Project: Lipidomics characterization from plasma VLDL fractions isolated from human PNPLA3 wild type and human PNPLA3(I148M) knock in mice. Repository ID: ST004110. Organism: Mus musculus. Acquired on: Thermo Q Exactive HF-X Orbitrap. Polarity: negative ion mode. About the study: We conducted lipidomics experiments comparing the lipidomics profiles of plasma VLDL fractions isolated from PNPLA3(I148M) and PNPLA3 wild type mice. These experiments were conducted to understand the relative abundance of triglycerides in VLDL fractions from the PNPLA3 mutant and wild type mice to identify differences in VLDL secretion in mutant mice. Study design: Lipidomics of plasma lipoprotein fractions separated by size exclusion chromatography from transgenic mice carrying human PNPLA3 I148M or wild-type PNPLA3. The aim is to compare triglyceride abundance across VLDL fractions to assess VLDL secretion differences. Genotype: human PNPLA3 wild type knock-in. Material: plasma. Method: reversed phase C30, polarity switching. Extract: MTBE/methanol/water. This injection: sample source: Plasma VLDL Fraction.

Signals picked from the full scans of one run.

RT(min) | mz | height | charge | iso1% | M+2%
14.10 | 357.0775 | 6.6e4 | - | - | -
14.11 | 940.5529 | 1.7e5 | - | - | -
14.11 | 427.1565 | 9.8e4 | - | - | -
14.11 | 456.8980 | 8.9e4 | - | - | -
14.11 | 485.1619 | 7.9e4 | - | - | -
14.12 | 934.5360 | 1.2e5 | - | - | -
14.12 | 201.1497 | 9.2e4 | - | - | -
14.12 | 341.1082 | 6.8e4 | - | - | -
14.12 | 548.9478 | 5.9e4 | - | - | -
14.14 | 386.1299 | 1.2e5 | - | - | -
14.14 | 344.0910 | 1.1e5 | - | - | -
14.14 | 1008.5410 | 1.1e5 | 1 | 89 | -
14.14 | 610.8429 | 1.1e5 | - | - | -
14.14 | 794.5488 | 1.0e5 | - | - | -
14.14 | 209.1541 | 8.8e4 | - | - | -
14.14 | 216.1177 | 8.7e4 | - | - | -
14.14 | 218.0780 | 7.9e4 | - | - | -
14.14 | 231.1101 | 7.5e4 | - | - | -
14.14 | 249.1205 | 6.8e4 | - | - | -
14.15 | 887.5895 | 1.2e5 | - | - | -
14.15 | 201.1442 | 1.2e5 | - | - | -
14.15 | 941.5544 | 8.3e4 | - | - | -
14.15 | 278.1109 | 7.3e4 | - | - | -
14.15 | 201.3955 | 7.1e4 | - | - | -
14.17 | 443.1513 | 1.6e5 | - | - | -
14.17 | 536.8641 | 1.4e5 | - | - | -
14.17 | 311.1692 | 9.5e4 | - | - | -
14.17 | 634.8810 | 8.9e4 | - | - | -
14.17 | 315.0819 | 7.8e4 | - | - | -
14.18 | 455.1516 | 1.4e5 | - | - | -
14.18 | 399.1501 | 8.5e4 | - | - | -
14.18 | 327.0927 | 6.6e4 | - | - | -
14.20 | 230.0974 | 8.6e4 | - | - | -
14.20 | 1076.5271 | 8.6e4 | - | - | -
14.20 | 456.9604 | 6.9e4 | - | - | -
14.21 | 396.8914 | 1.4e5 | - | - | -
14.21 | 372.1267 | 8.4e4 | - | - | -
14.21 | 514.8941 | 8.2e4 | - | - | -
14.21 | 506.8722 | 7.3e4 | - | - | -
14.21 | 731.6239 | 7.0e4 | - | - | -
14.21 | 398.8869 | 6.7e4 | - | - | -
14.21 | 480.9599 | 6.5e4 | - | - | -
14.23 | 236.9297 | 1.4e5 | - | - | -
14.23 | 224.9412 | 1.3e5 | - | - | -
14.23 | 350.8676 | 9.3e4 | - | - | -
14.23 | 756.9462 | 7.6e4 | - | - | -
14.24 | 403.0933 | 5.9e4 | - | - | -
14.26 | 827.6300 | 1.0e5 | - | - | -
14.26 | 840.9463 | 7.1e4 | - | - | -
14.26 | 666.5099 | 5.8e4 | - | - | -
14.27 | 590.8981 | 8.4e4 | - | - | -
14.29 | 224.9438 | 1.3e5 | - | - | -
14.29 | 881.6111 | 1.1e5 | - | - | -
14.29 | 331.1128 | 9.3e4 | - | - | -
14.29 | 248.8270 | 7.7e4 | - | - | -
14.29 | 587.9072 | 6.5e4 | - | - | -
14.32 | 576.8824 | 8.7e4 | - | - | -
14.32 | 522.9098 | 7.4e4 | - | - | -
14.32 | 701.5856 | 7.4e4 | - | - | -
14.33 | 550.9453 | 1.3e5 | - | - | -
14.33 | 556.8714 | 1.1e5 | - | - | -
14.33 | 466.9449 | 9.7e4 | - | - | -
14.33 | 384.0835 | 7.7e4 | - | - | -
14.33 | 588.8351 | 6.4e4 | - | - | -
14.35 | 654.8259 | 1.7e5 | - | - | -
14.35 | 538.9267 | 1.5e5 | - | - | -
14.35 | 483.4428 | 1.3e5 | - | - | -
14.35 | 248.8300 | 1.1e5 | - | - | -
14.35 | 383.1190 | 7.6e4 | - | - | -
14.35 | 329.1583 | 7.1e4 | - | - | -
14.35 | 301.0763 | 7.0e4 | - | - | -
14.35 | 212.9648 | 6.3e4 | - | - | -
14.36 | 359.1081 | 2.4e5 | - | - | -
14.36 | 486.9521 | 7.9e4 | - | - | -
14.36 | 249.2147 | 7.5e4 | - | - | -
14.36 | 225.8969 | 6.5e4 | - | - | -
14.36 | 213.9048 | 6.0e4 | - | - | -
14.37 | 990.5677 | 1.8e5 | 1 | 71 | -
14.37 | 552.9425 | 1.1e5 | - | - | -
14.37 | 500.9066 | 1.1e5 | - | - | -
14.37 | 801.6150 | 9.8e4 | - | - | -
14.37 | 540.9240 | 8.5e4 | - | - | -
14.37 | 600.9201 | 6.3e4 | - | - | -
14.37 | 542.8547 | 6.0e4 | - | - | -
14.39 | 213.6481 | 1.2e5 | - | - | -
14.39 | 795.5661 | 1.2e5 | - | - | -
14.39 | 427.9716 | 1.1e5 | - | - | -
14.39 | 213.8994 | 7.1e4 | - | - | -
14.39 | 341.1082 | 6.9e4 | - | - | -
14.39 | 506.8729 | 5.9e4 | - | - | -
14.40 | 299.9189 | 2.1e5 | - | - | -
14.40 | 232.9319 | 1.3e5 | - | - | -
14.40 | 1058.5557 | 1.2e5 | 1 | 59 | -
14.40 | 243.0602 | 1.0e5 | - | - | -
14.40 | 649.5146 | 1.0e5 | - | - | -
14.40 | 534.9317 | 1.0e5 | - | - | -
14.40 | 937.6046 | 9.5e4 | - | - | -
14.40 | 887.5685 | 9.2e4 | - | - | -
14.40 | 213.6542 | 8.6e4 | - | - | -
14.40 | 527.4671 | 8.0e4 | - | - | -
